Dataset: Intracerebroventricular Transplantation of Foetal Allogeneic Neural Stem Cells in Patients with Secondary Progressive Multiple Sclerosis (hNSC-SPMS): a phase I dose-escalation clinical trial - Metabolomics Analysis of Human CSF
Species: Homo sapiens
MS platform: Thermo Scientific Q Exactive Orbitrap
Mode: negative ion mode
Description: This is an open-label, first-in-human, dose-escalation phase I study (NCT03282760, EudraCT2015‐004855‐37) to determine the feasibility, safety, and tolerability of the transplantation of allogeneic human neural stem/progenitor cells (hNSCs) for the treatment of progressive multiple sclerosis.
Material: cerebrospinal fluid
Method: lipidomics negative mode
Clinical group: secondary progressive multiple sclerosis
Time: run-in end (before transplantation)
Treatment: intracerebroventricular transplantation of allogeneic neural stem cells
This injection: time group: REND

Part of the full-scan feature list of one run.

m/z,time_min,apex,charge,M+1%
236.9918,2.70,6.0e4,-,-
203.0292,2.70,4.7e4,-,-
274.9721,2.72,1.1e5,-,-
305.9637,2.72,8.6e4,-,-
538.1318,2.72,5.2e4,-,-
297.5817,2.73,8.8e4,-,-
296.5102,2.73,7.4e4,-,-
397.0667,2.75,1.1e5,-,-
371.1206,2.75,9.3e4,-,-
575.1066,2.75,8.3e4,-,-
415.0927,2.75,6.1e4,-,-
1138.2173,2.77,1.1e5,-,-
696.1665,2.77,1.1e5,-,-
1061.1847,2.77,9.3e4,-,-
312.4976,2.77,8.9e4,-,-
159.9747,2.77,6.8e4,-,-
1117.2112,2.77,6.2e4,-,-
217.0389,2.79,9.8e4,-,-
391.0195,2.79,7.8e4,-,-
223.1447,2.79,7.8e4,-,-
734.0656,2.80,8.2e4,-,-
152.0049,2.80,4.8e4,-,-
390.3127,2.81,1.1e5,-,-
579.1804,2.81,1.0e5,-,-
613.0757,2.81,9.9e4,-,-
167.0816,2.81,7.4e4,-,-
311.2956,2.82,6.6e4,-,-
417.0724,2.83,8.4e4,-,-
164.8178,2.84,6.9e4,-,-
179.0556,2.85,1.1e5,-,-
372.0475,2.86,8.9e4,-,-
359.0115,2.89,9.5e4,-,-
355.0330,2.89,9.2e4,-,-
165.2614,2.89,9.2e4,-,-
208.9757,2.89,7.6e4,-,-
168.0400,2.91,1.0e5,-,-
407.2652,2.92,9.8e4,-,-
805.1606,2.94,8.6e4,-,-
477.1294,2.95,1.1e5,-,-
150.0663,2.95,7.0e4,-,-
223.1449,2.95,6.7e4,-,-
565.0167,2.95,5.0e4,-,-
151.0867,2.95,2.9e4,-,-
655.0666,2.96,1.1e5,1,65
614.0770,2.96,7.0e4,-,-
523.3294,2.96,5.6e4,-,-
1117.2092,2.96,5.4e4,-,-
433.0112,2.96,4.9e4,-,-
641.0141,2.96,4.7e4,-,-
1001.2565,2.96,4.1e4,-,-
148.8179,2.96,3.5e4,-,-
225.1242,2.96,3.2e4,-,-
351.2516,2.97,6.0e4,-,-
613.0761,2.98,1.1e5,-,-
533.1555,2.98,1.0e5,1,56
425.2766,2.98,6.1e4,-,-
339.3267,2.98,5.4e4,-,-
179.0558,2.98,5.0e4,-,-
201.9366,2.98,3.9e4,-,-
713.0579,2.99,5.9e4,-,-
433.0667,2.99,4.1e4,-,-
222.1244,2.99,4.0e4,-,-
376.0423,2.99,3.9e4,-,-
190.0978,2.99,3.8e4,-,-
571.1117,3.00,1.1e5,1,49
641.1068,3.00,1.1e5,1,60
163.0606,3.00,5.2e4,-,-
538.1325,3.00,4.6e4,-,-
254.0746,3.00,3.3e4,-,-
453.0374,3.01,8.1e4,-,-
479.0724,3.01,6.6e4,-,-
895.4039,3.01,5.4e4,-,-
773.1144,3.01,4.6e4,-,-
317.0188,3.01,3.9e4,-,-
568.0886,3.01,3.4e4,-,-
274.9719,3.02,1.1e5,-,-
1147.2750,3.02,1.1e5,1,93
539.0928,3.02,9.8e4,-,-
415.0925,3.02,9.7e4,-,-
771.1158,3.02,9.2e4,-,-
232.9243,3.02,8.8e4,-,-
389.0580,3.02,8.1e4,-,-
306.9613,3.02,7.6e4,-,-
305.9639,3.02,6.8e4,-,-
703.1441,3.02,6.1e4,-,-
1207.2499,3.02,5.7e4,1,58
567.0883,3.02,5.7e4,-,-
725.1254,3.02,5.4e4,-,-
416.0918,3.02,5.1e4,-,-
886.1114,3.02,4.8e4,-,-
563.1303,3.02,4.5e4,-,-
505.1063,3.02,4.5e4,-,-
1356.2799,3.02,4.4e4,1,74
681.1502,3.02,4.1e4,-,-
161.0446,3.02,2.5e4,-,-
167.0437,3.03,1.0e5,-,-
168.0363,3.03,6.3e4,-,-
710.1657,3.03,5.5e4,1,56
414.9978,3.03,5.4e4,-,-
243.0534,3.03,3.9e4,-,-
688.1139,3.03,3.8e4,-,-
159.9747,3.03,3.5e4,-,-
139.0865,3.03,3.0e4,-,-
1206.2629,3.03,3.0e4,-,-
389.0956,3.05,6.5e4,-,-
207.0873,3.05,3.8e4,-,-
210.0702,3.05,3.2e4,-,-
831.0837,3.05,8.3e4,1,76
1343.2060,3.05,7.8e4,-,-
584.0481,3.05,7.7e4,-,-
168.1022,3.05,3.8e4,-,-
1210.2448,3.05,3.2e4,-,-
615.1602,3.05,2.6e4,-,-
519.8346,3.06,7.4e4,1,54
753.1023,3.06,4.7e4,-,-
718.1066,3.06,4.1e4,-,-
540.0938,3.06,3.8e4,-,-
212.1289,3.06,3.7e4,-,-
238.6719,3.06,3.0e4,-,-
432.1240,3.06,2.4e4,-,-
222.6785,3.07,8.4e4,-,-
824.1138,3.07,5.8e4,-,-
297.2799,3.07,4.0e4,-,-
834.0826,3.07,3.7e4,-,-
881.0848,3.07,2.6e4,-,-
223.3753,3.08,1.1e5,-,-
449.0611,3.08,5.9e4,-,-
181.0976,3.08,5.5e4,-,-
222.6834,3.08,4.3e4,-,-
239.4453,3.08,3.7e4,-,-
222.1246,3.08,3.6e4,-,-
149.1983,3.08,3.5e4,-,-
179.0819,3.08,2.3e4,-,-
411.3484,3.09,3.8e4,-,-
421.1871,3.09,2.1e4,-,-
248.1406,3.10,2.6e4,-,-
836.1328,3.10,2.0e4,-,-
219.1136,3.10,1.8e4,-,-
705.0975,3.10,1.8e4,-,-
715.1259,3.11,4.7e4,1,57
190.0980,3.11,2.9e4,-,-
835.1332,3.11,2.3e4,-,-
227.1076,3.11,2.0e4,-,-
729.0874,3.12,3.0e4,-,-
871.1651,3.12,2.0e4,-,-
668.1426,3.13,1.0e5,-,-
721.1279,3.13,9.9e4,1,52
749.1398,3.13,7.0e4,1,75
685.1493,3.13,3.6e4,-,-
387.0614,3.13,5.8e4,1,30
327.0943,3.13,4.2e4,-,-
164.0821,3.14,4.3e4,-,-
954.1232,3.14,2.9e4,1,91
689.1460,3.14,2.3e4,-,-
953.1239,3.14,2.3e4,-,-
769.1847,3.14,2.0e4,-,-
818.2140,3.14,1.6e4,-,-
205.0978,3.14,1.5e4,-,-
625.1492,3.14,8.1e4,1,61
463.0604,3.14,4.3e4,1,35
915.6004,3.14,3.6e4,1,78
661.1260,3.14,3.6e4,-,-
207.1135,3.14,3.4e4,-,-
657.1590,3.14,3.2e4,-,-
688.1463,3.14,3.2e4,-,-
177.1026,3.14,2.0e4,-,-
869.1667,3.14,2.0e4,-,-
841.2249,3.14,1.9e4,-,-
646.1316,3.15,2.7e4,-,-
817.2130,3.15,1.9e4,-,-
669.1748,3.16,6.8e4,1,53
833.1910,3.16,3.2e4,1,79
222.6782,3.16,3.1e4,-,-
227.0290,3.16,1.7e4,-,-
824.1468,3.17,1.0e5,-,-
923.1341,3.17,2.5e4,-,-
921.1338,3.17,2.5e4,-,-
887.1108,3.17,1.9e4,-,-
981.1002,3.17,1.5e4,-,-
825.1469,3.18,8.9e4,1,74
761.1500,3.18,5.7e4,1,69
226.1445,3.18,2.9e4,-,-
922.1334,3.18,2.5e4,-,-
164.0709,3.18,1.3e4,-,-
467.2869,3.18,1.2e4,-,-
425.3638,3.18,6.1e4,1,31
728.1093,3.18,1.8e4,-,-
819.5950,3.18,1.7e4,-,-
188.0824,3.18,1.5e4,-,-
185.0925,3.18,1.3e4,-,-
272.1507,3.18,1.2e4,-,-
639.1283,3.20,2.7e4,-,-
647.1310,3.20,1.7e4,-,-
284.1701,3.20,1.3e4,-,-
227.1400,3.20,1.5e4,-,-
205.1593,3.20,1.4e4,-,-
669.1421,3.21,2.8e4,-,-
166.0977,3.21,1.7e4,-,-
150.0550,3.21,1.4e4,-,-
229.1442,3.22,1.2e4,-,-
857.0944,3.23,1.1e5,1,68
884.1138,3.23,5.8e4,-,-
325.3113,3.23,3.1e4,-,-
189.1027,3.23,1.1e4,-,-
655.0899,3.23,6.3e4,1,48
877.2167,3.23,5.3e4,1,87
783.1134,3.23,4.6e4,1,44
867.1883,3.23,4.2e4,1,72
713.0537,3.23,3.8e4,1,63
286.1665,3.23,3.1e4,-,-
825.1126,3.23,1.6e4,-,-
735.0636,3.23,1.6e4,-,-
243.0534,3.23,1.6e4,-,-
894.2061,3.24,5.3e4,1,75
827.1742,3.24,4.4e4,1,73
439.3794,3.24,3.1e4,-,-
875.1455,3.24,2.9e4,1,88
960.1505,3.24,1.9e4,-,-
259.1219,3.24,1.4e4,-,-
200.1733,3.24,1.2e4,-,-
956.1548,3.25,8.0e4,1,76
929.1333,3.25,3.8e4,1,79
167.0898,3.25,1.8e4,-,-
210.1245,3.25,1.8e4,-,-
209.0929,3.25,1.3e4,-,-
977.1899,3.25,1.3e4,-,-
270.2524,3.25,1.2e4,-,-
192.1138,3.25,2.1e4,-,-
234.1249,3.25,1.6e4,-,-
808.1024,3.25,1.3e4,-,-
299.0067,3.26,2.3e4,-,-
899.1507,3.26,1.2e4,-,-
244.1554,3.26,1.2e4,-,-
182.0928,3.26,1.1e4,-,-
185.0813,3.26,1.1e4,-,-
959.1515,3.27,3.1e4,-,-
223.1199,3.27,1.4e4,-,-
125.0708,3.27,1.1e4,-,-
379.0041,3.28,1.7e4,-,-
204.1139,3.28,1.6e4,-,-
206.0932,3.28,1.3e4,-,-
782.1155,3.28,6.6e4,-,-
479.3741,3.28,2.4e4,-,-
284.9909,3.28,1.9e4,-,-
241.1559,3.28,1.6e4,-,-
253.1558,3.28,1.4e4,-,-
237.9922,3.29,2.6e4,-,-
364.9886,3.29,1.7e4,-,-
202.1080,3.29,1.2e4,-,-
208.0974,3.29,9.8e3,-,-
189.1027,3.29,9.3e3,-,-
360.0173,3.29,1.6e4,-,-
202.0982,3.29,1.2e4,-,-
285.0267,3.29,1.0e4,-,-
510.1195,3.29,8.9e3,-,-
339.3270,3.30,8.0e4,1,28
344.0389,3.30,2.5e4,-,-
267.1718,3.30,1.6e4,-,-
175.0870,3.30,1.1e4,-,-
237.0288,3.31,2.4e4,-,-
767.2064,3.31,2.3e4,1,67
524.1125,3.31,2.1e4,-,-
453.3953,3.31,1.9e4,-,-
534.3549,3.31,1.9e4,-,-
194.0930,3.31,1.5e4,-,-
213.1241,3.31,1.4e4,-,-
615.1613,3.32,2.0e4,-,-
432.1245,3.32,1.0e4,-,-
657.1586,3.32,9.9e3,-,-
283.0290,3.32,5.8e4,-,-
761.5847,3.32,2.9e4,1,55
563.1301,3.32,2.3e4,1,42
675.1274,3.32,1.7e4,-,-
506.0511,3.32,9.5e3,-,-
343.0375,3.33,7.2e4,-,-
329.0219,3.33,4.8e4,1,34
374.9925,3.33,2.0e4,-,-
187.0456,3.33,1.6e4,-,-
654.1448,3.33,1.5e4,-,-
790.5618,3.33,1.3e4,-,-
152.0819,3.33,1.1e4,-,-
345.0344,3.34,2.4e4,-,-
279.1719,3.34,1.6e4,-,-
167.0441,3.34,1.1e4,-,-
563.4689,3.35,3.1e4,1,47
244.1555,3.35,1.5e4,-,-
203.9904,3.35,1.5e4,-,-
361.0127,3.35,1.1e4,-,-
156.9801,3.35,1.1e4,-,-
316.0578,3.35,9.3e3,-,-
353.3430,3.36,3.9e4,1,32
269.0133,3.36,3.9e4,-,-
189.9838,3.36,2.3e4,-,-
840.5767,3.36,1.7e4,-,-
270.1464,3.36,1.5e4,-,-
250.1562,3.36,1.4e4,-,-
235.1450,3.36,1.2e4,-,-
189.1028,3.36,1.1e4,-,-
467.4108,3.36,1.0e4,-,-
150.9878,3.36,9.9e3,-,-
207.0876,3.36,9.7e3,-,-
896.1907,3.37,3.3e4,-,-
869.1666,3.37,3.3e4,-,-
188.0097,3.37,3.2e4,-,-
871.1654,3.37,3.2e4,1,56
870.1680,3.37,3.1e4,-,-
897.1904,3.37,3.1e4,1,79
194.9812,3.37,2.5e4,-,-
815.1802,3.37,2.2e4,1,80
284.1703,3.37,1.2e4,-,-
316.9677,3.37,9.6e3,-,-
162.0663,3.37,7.9e3,-,-
833.1907,3.37,4.4e4,1,69
254.9976,3.37,1.9e4,-,-
535.4038,3.37,1.7e4,-,-
471.3003,3.37,1.1e4,-,-
240.1607,3.37,1.0e4,-,-
238.9898,3.38,3.1e4,-,-
649.5535,3.38,1.8e4,-,-
257.1510,3.38,1.4e4,-,-
226.1083,3.38,1.3e4,-,-
223.1086,3.38,1.2e4,-,-
169.0862,3.38,1.1e4,-,-
139.0502,3.38,8.3e3,-,-
172.9935,3.39,5.3e4,-,-
344.9993,3.39,4.9e4,1,19
188.9712,3.39,3.7e4,-,-
315.0064,3.39,2.1e4,-,-
816.5766,3.39,1.7e4,1,79
272.1508,3.39,1.5e4,-,-
265.1561,3.39,1.4e4,-,-
200.1287,3.39,1.3e4,-,-
215.0927,3.39,1.3e4,-,-
255.1717,3.39,9.8e3,-,-
159.0141,3.39,3.0e4,-,-
535.4107,3.39,1.5e4,-,-
195.0771,3.39,8.9e3,-,-
222.9768,3.40,5.7e4,-,-
533.3524,3.40,3.9e4,-,-
360.9770,3.40,1.4e4,-,-
214.1892,3.40,1.1e4,-,-
132.0444,3.40,9.2e3,-,-
330.9838,3.41,2.3e4,-,-
304.9793,3.41,1.3e4,-,-
203.0593,3.41,1.3e4,-,-
501.0880,3.41,1.2e4,-,-
126.0549,3.41,8.7e3,-,-
367.3585,3.42,6.8e4,1,27
212.9476,3.42,1.3e4,-,-
225.1858,3.42,8.8e3,-,-
581.1414,3.42,8.1e3,-,-
224.9739,3.42,1.3e4,-,-
804.5776,3.43,2.2e4,1,56
663.5689,3.43,1.6e4,-,-
794.5481,3.43,1.6e4,-,-
251.1403,3.43,1.2e4,-,-
196.1087,3.43,1.1e4,-,-
208.0975,3.43,9.4e3,-,-
238.1450,3.43,9.4e3,-,-
201.0978,3.43,8.2e3,-,-
148.0507,3.43,8.2e3,-,-
818.5932,3.43,9.7e4,1,44
254.9486,3.43,1.4e4,-,-
821.5671,3.43,1.2e4,-,-
282.2522,3.43,1.0e4,-,-
376.1852,3.43,9.5e3,-,-
247.0138,3.43,9.3e3,-,-
535.4072,3.44,2.0e4,-,-
218.0428,3.44,1.0e4,-,-
152.0819,3.44,8.6e3,-,-
184.1086,3.44,8.4e3,-,-
868.6076,3.44,7.8e3,-,-
474.3881,3.45,6.6e4,1,18
381.3742,3.45,3.2e4,1,30
597.1000,3.45,1.2e4,-,-
535.0986,3.45,9.5e3,-,-
281.1875,3.45,9.1e3,-,-
223.1200,3.46,1.1e4,-,-
286.2031,3.46,9.8e3,-,-
519.3912,3.46,8.4e4,1,35
157.0974,3.46,4.8e4,-,-
505.0519,3.46,1.2e4,-,-
647.1079,3.46,1.1e4,-,-
235.1451,3.46,1.0e4,-,-
162.0664,3.46,9.5e3,-,-
131.0702,3.46,8.9e3,-,-
536.3812,3.46,8.5e3,-,-
844.6074,3.47,1.3e4,-,-
509.3622,3.48,5.1e4,-,-
205.9614,3.48,2.2e4,-,-
215.0927,3.48,9.4e3,-,-
243.0536,3.48,8.9e3,-,-
257.1761,3.48,8.3e3,-,-
593.3736,3.49,3.9e4,1,41
425.2768,3.49,9.5e3,-,-
649.1076,3.49,9.2e3,-,-
233.1296,3.49,8.8e3,-,-
155.0705,3.49,8.7e3,-,-
237.1244,3.50,1.5e4,-,-
198.1243,3.50,1.3e4,-,-
